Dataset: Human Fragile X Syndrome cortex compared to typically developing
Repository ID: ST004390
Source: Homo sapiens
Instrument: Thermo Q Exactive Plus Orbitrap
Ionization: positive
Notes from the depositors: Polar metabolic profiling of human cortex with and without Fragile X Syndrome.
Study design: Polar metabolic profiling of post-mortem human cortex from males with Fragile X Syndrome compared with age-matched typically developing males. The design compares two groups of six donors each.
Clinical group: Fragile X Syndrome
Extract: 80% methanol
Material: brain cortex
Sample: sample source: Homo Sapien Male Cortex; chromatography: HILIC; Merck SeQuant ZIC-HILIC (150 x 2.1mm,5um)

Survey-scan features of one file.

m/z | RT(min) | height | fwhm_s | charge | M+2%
108.045 | 4.26 | 6.3e4 | 35 | - | -
214.144 | 4.26 | 6.1e4 | 36 | - | -
160.043 | 4.28 | 4.2e5 | 43 | - | -
112.051 | 4.28 | 3.4e5 | 23 | - | -
70.066 | 4.28 | 2.7e5 | 110 | - | -
137.065 | 4.28 | 2.5e5 | 10 | - | -
124.076 | 4.28 | 1.1e5 | 69 | - | -
302.150 | 4.28 | 8.6e4 | 35 | - | -
150.038 | 4.28 | 8.5e4 | 19 | - | -
162.076 | 4.28 | 7.6e4 | 27 | - | -
492.170 | 4.28 | 6.8e4 | 16 | - | -
179.120 | 4.28 | 6.4e4 | 22 | - | -
193.064 | 4.28 | 5.6e4 | 39 | - | -
311.179 | 4.28 | 5.5e4 | 30 | - | -
151.087 | 4.28 | 5.5e4 | 26 | - | -
276.126 | 4.28 | 5.0e4 | 52 | - | -
247.111 | 4.31 | 4.3e5 | 30 | 1 | -
364.136 | 4.31 | 4.1e5 | 14 | - | -
88.040 | 4.31 | 3.5e5 | 22 | - | -
305.124 | 4.31 | 1.3e5 | 32 | - | -
369.149 | 4.31 | 9.9e4 | 25 | - | -
188.092 | 4.31 | 8.6e4 | 29 | - | -
99.056 | 4.31 | 8.5e4 | 100 | - | -
323.095 | 4.31 | 8.4e4 | 30 | - | -
116.034 | 4.31 | 7.9e4 | 22 | - | -
238.107 | 4.31 | 7.1e4 | 35 | - | -
316.186 | 4.31 | 6.7e4 | 78 | - | -
196.133 | 4.31 | 6.5e4 | 69 | - | -
170.118 | 4.31 | 6.3e4 | 14 | - | -
272.096 | 4.31 | 4.8e4 | 17 | - | -
198.112 | 4.31 | 4.5e4 | 16 | - | -
228.104 | 4.31 | 4.4e4 | 19 | - | -
182.081 | 4.31 | 4.1e4 | 13 | - | -
257.070 | 4.31 | 4.0e4 | 26 | - | -
102.038 | 4.33 | 1.6e5 | 19 | - | -
221.116 | 4.33 | 1.5e5 | 36 | - | -
282.142 | 4.33 | 1.2e5 | 30 | - | -
220.104 | 4.33 | 1.1e5 | 36 | - | -
287.117 | 4.33 | 1.0e5 | 30 | - | -
312.191 | 4.33 | 7.7e4 | 52 | - | -
183.095 | 4.33 | 6.5e4 | 13 | - | -
220.083 | 4.33 | 6.3e4 | 20 | - | -
346.073 | 4.33 | 4.7e4 | 14 | - | -
370.172 | 4.36 | 4.8e5 | 16 | 1 | -
114.061 | 4.36 | 3.2e5 | 12 | - | -
220.129 | 4.36 | 2.6e5 | 40 | - | -
114.111 | 4.36 | 2.4e5 | 55 | - | -
220.132 | 4.36 | 1.6e5 | 42 | - | -
223.108 | 4.36 | 1.2e5 | 16 | - | -
178.132 | 4.36 | 7.1e4 | 36 | - | -
165.139 | 4.36 | 7.1e4 | 13 | - | -
245.149 | 4.36 | 6.7e4 | 65 | - | -
119.035 | 4.36 | 6.6e4 | 33 | - | -
195.113 | 4.36 | 4.6e4 | 12 | - | -
356.192 | 4.36 | 4.6e4 | 10 | - | -
371.166 | 4.38 | 8.4e4 | 13 | - | -
289.187 | 4.38 | 5.1e4 | 20 | - | -
106.087 | 4.38 | 4.9e4 | 19 | - | -
148.040 | 4.38 | 4.8e4 | 17 | - | -
166.123 | 4.38 | 4.1e4 | 25 | - | -
137.059 | 4.40 | 1.7e5 | 19 | - | -
139.050 | 4.40 | 1.1e5 | 33 | - | -
82.014 | 4.40 | 9.9e4 | 43 | - | -
149.046 | 4.40 | 9.8e4 | 22 | - | -
129.048 | 4.40 | 8.3e4 | 7 | - | -
100.022 | 4.40 | 7.8e4 | 22 | - | -
81.070 | 4.40 | 5.9e4 | 16 | - | -
138.055 | 4.40 | 5.5e4 | 10 | - | -
247.117 | 4.40 | 5.4e4 | 27 | - | -
76.076 | 4.40 | 5.1e4 | 19 | - | -
258.074 | 4.43 | 3.3e5 | 43 | - | -
271.092 | 4.43 | 3.1e5 | 23 | - | -
220.127 | 4.43 | 2.2e5 | 37 | - | -
203.111 | 4.43 | 2.0e5 | 29 | - | -
183.169 | 4.43 | 7.2e4 | 10 | - | -
199.169 | 4.43 | 5.7e4 | 7 | - | -
210.113 | 4.43 | 4.9e4 | 7 | - | -
302.171 | 4.43 | 4.5e4 | 10 | - | -
176.128 | 4.43 | 4.3e4 | 12 | - | -
137.107 | 4.45 | 3.9e5 | 9 | - | -
74.072 | 4.45 | 3.1e5 | 9 | - | -
216.158 | 4.45 | 2.4e5 | 12 | - | -
156.042 | 4.45 | 1.8e5 | 7 | - | -
112.087 | 4.45 | 1.4e5 | 14 | - | -
183.149 | 4.45 | 9.3e4 | 113 | - | -
172.133 | 4.45 | 8.0e4 | 88 | - | -
98.060 | 4.45 | 7.9e4 | 27 | - | -
225.196 | 4.45 | 6.7e4 | 16 | - | -
352.197 | 4.45 | 5.8e4 | 14 | - | -
97.085 | 4.45 | 5.0e4 | 13 | - | -
72.081 | 4.48 | 6.4e5 | 29 | - | -
246.114 | 4.48 | 3.0e5 | 39 | - | -
98.097 | 4.48 | 2.4e5 | 59 | - | -
174.112 | 4.48 | 1.1e5 | 49 | - | -
135.027 | 4.48 | 5.1e4 | 7 | - | -
171.117 | 4.48 | 5.0e4 | 14 | - | -
220.088 | 4.48 | 4.7e4 | 22 | - | -
165.076 | 4.50 | 7.5e4 | 20 | - | -
134.118 | 4.50 | 7.1e4 | 22 | - | -
349.697 | 4.50 | 5.5e4 | 32 | - | -
